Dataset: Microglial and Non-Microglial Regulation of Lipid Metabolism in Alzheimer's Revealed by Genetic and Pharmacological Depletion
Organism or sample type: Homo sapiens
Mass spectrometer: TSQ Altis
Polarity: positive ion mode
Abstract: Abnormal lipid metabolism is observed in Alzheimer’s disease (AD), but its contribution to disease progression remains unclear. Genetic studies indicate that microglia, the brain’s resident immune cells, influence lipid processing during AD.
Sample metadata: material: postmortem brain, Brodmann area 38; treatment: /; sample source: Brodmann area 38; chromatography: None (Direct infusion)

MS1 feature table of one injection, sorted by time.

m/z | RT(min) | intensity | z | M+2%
933.6 | 5.70 | 2.1e5 | - | -
970.4 | 5.70 | 2.1e5 | - | -
996.4 | 5.70 | 2.1e5 | - | -
958.6 | 5.70 | 2.0e5 | - | -
855.2 | 5.72 | 2.3e5 | - | -
949.4 | 5.72 | 2.3e5 | - | -
628.2 | 5.72 | 1.5e5 | - | -
906.1 | 5.73 | 2.4e5 | - | -
659.2 | 5.73 | 2.4e5 | - | -
885.7 | 5.73 | 2.3e5 | - | -
974.7 | 5.73 | 2.1e5 | 1 | -
896.0 | 5.73 | 1.7e5 | - | -
993.5 | 5.74 | 2.3e5 | - | -
633.1 | 5.74 | 2.1e5 | - | -
969.0 | 5.74 | 1.8e5 | - | -
972.3 | 5.74 | 1.8e5 | - | -
984.5 | 5.74 | 1.4e5 | - | -
623.9 | 5.76 | 2.0e5 | - | -
985.2 | 5.76 | 2.0e5 | - | -
887.4 | 5.76 | 1.8e5 | - | -
901.3 | 5.77 | 1.9e5 | - | -
888.5 | 5.77 | 1.8e5 | - | -
988.6 | 5.77 | 1.6e5 | - | -
731.2 | 5.80 | 2.3e5 | - | -
911.5 | 5.80 | 2.1e5 | - | -
995.4 | 5.80 | 2.0e5 | - | -
981.7 | 5.81 | 2.3e5 | - | -
902.5 | 5.81 | 2.1e5 | - | -
863.4 | 5.81 | 2.1e5 | - | -
907.8 | 5.81 | 1.8e5 | - | -
918.7 | 5.82 | 1.9e5 | - | -
984.1 | 5.82 | 1.7e5 | - | -
882.2 | 5.82 | 1.6e5 | - | -
934.9 | 5.84 | 2.3e5 | - | -
868.5 | 5.84 | 2.2e5 | - | -
967.6 | 5.84 | 2.0e5 | - | -
968.2 | 5.84 | 1.7e5 | - | -
873.1 | 5.85 | 2.3e5 | - | -
868.9 | 5.86 | 2.4e5 | - | -
678.0 | 5.86 | 2.3e5 | - | -
